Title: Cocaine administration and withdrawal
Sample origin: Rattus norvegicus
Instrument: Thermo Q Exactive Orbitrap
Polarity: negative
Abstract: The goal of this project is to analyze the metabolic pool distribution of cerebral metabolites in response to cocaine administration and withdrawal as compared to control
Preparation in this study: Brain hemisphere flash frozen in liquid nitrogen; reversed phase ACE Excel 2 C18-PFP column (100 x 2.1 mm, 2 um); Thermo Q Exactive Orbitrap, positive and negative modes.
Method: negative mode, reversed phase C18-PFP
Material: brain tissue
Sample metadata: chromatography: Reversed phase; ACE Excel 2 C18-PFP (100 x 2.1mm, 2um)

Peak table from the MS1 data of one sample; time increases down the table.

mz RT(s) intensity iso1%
966.1 148 6.0e3 -
202.1 149 2.2e4 -
914.8 149 1.9e4 -
297.1 149 5.9e3 -
273.2 149 8.0e3 -
410.2 149 7.4e3 -
657.2 149 6.9e3 68
380.2 150 2.1e4 27
912.5 150 1.6e4 -
884.2 150 8.8e3 -
280.1 150 8.7e3 -
450.3 150 8.7e3 27
727.3 150 5.7e3 -
245.1 151 1.2e4 -
913.2 151 1.1e4 33
515.2 151 6.7e3 -
417.3 151 6.1e3 41
409.3 151 6.1e3 -
864.2 151 6.0e3 72
126.1 151 1.6e4 -
954.6 151 1.1e4 50
975.4 151 9.9e3 49
279.1 151 7.8e3 -
953.9 151 7.7e3 -
956.9 151 6.8e3 -
284.2 151 6.0e3 -
863.8 151 5.9e3 73
833.7 152 2.4e4 -
834.4 152 1.1e4 42
871.4 152 5.7e3 -
144.0 152 3.6e4 -
221.1 152 1.3e4 18
214.0 152 9.1e3 -
145.0 152 8.8e3 -
661.5 152 8.7e3 -
549.3 152 8.4e3 53
833.4 152 7.2e3 -
578.1 153 1.1e4 48
877.2 153 9.9e3 -
462.2 153 5.9e3 -
915.8 154 1.8e4 -
915.0 154 1.7e4 -
226.2 154 9.5e3 -
576.2 154 2.5e4 33
989.7 154 1.8e4 57
215.2 154 1.7e4 18
389.2 154 1.0e4 -
840.3 154 6.7e3 47
259.1 155 1.3e4 -
990.3 155 1.3e4 -
265.2 155 1.2e4 -
862.5 155 9.2e3 -
500.4 155 5.8e3 -
571.4 155 5.6e3 -
486.2 155 9.4e3 45
454.1 155 5.6e3 -
829.1 156 1.8e4 41
427.3 156 7.4e3 -
478.2 156 7.2e3 -
436.2 156 1.9e4 25
839.8 156 1.8e4 63
851.2 156 1.1e4 65
512.1 156 8.8e3 52
873.2 156 7.0e3 51
967.9 156 5.9e3 91
893.4 156 5.9e3 -
271.2 157 1.3e4 24
831.0 157 6.4e3 60
477.3 157 6.3e3 -
869.0 158 1.1e4 -
754.8 158 1.1e4 -
288.2 158 8.2e3 24
409.3 158 7.4e3 33
123.0 158 7.1e3 -
879.4 158 6.7e3 -
275.2 158 5.8e3 -
751.1 158 3.8e4 23
755.2 158 2.5e4 40
194.1 158 1.9e4 -
411.2 158 1.1e4 24
766.5 158 6.7e3 -
803.8 158 6.7e3 57
767.1 158 6.3e3 -
501.2 158 6.3e3 -
878.5 159 1.0e4 -
925.4 159 8.0e3 -
892.7 159 5.8e3 -
931.4 159 5.8e3 -
880.1 159 5.8e3 76
793.1 159 1.1e4 -
909.0 159 1.1e4 67
788.3 159 8.1e3 -
789.2 160 1.2e4 54
799.6 160 6.4e3 -
908.6 160 6.0e3 -
946.6 160 5.7e3 -
897.4 160 1.1e4 -
229.1 160 9.8e3 -
281.4 160 6.5e3 -
417.3 160 5.7e3 39
